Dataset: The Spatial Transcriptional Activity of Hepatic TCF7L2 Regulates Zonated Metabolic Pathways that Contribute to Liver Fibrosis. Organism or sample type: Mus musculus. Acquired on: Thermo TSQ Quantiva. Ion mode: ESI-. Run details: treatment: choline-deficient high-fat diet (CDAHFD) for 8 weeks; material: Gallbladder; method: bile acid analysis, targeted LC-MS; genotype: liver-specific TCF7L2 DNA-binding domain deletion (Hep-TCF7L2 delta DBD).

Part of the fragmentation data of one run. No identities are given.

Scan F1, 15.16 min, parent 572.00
572.000:100.0%

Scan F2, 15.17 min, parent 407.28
407.280:100.0%

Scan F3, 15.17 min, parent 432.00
432.000:100.0%

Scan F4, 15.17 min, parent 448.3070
448.307:100.0%
74.025:0.6%

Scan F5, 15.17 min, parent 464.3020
464.302:100.0%

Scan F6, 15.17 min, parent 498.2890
498.289:100.0%

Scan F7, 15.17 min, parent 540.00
540.000:100.0%

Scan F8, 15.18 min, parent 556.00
556.000:100.0%

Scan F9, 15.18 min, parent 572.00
572.000:100.0%

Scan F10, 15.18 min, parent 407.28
407.280:100.0%

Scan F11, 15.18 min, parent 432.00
432.000:100.0%

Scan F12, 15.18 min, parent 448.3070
448.307:100.0%
74.025:0.6%
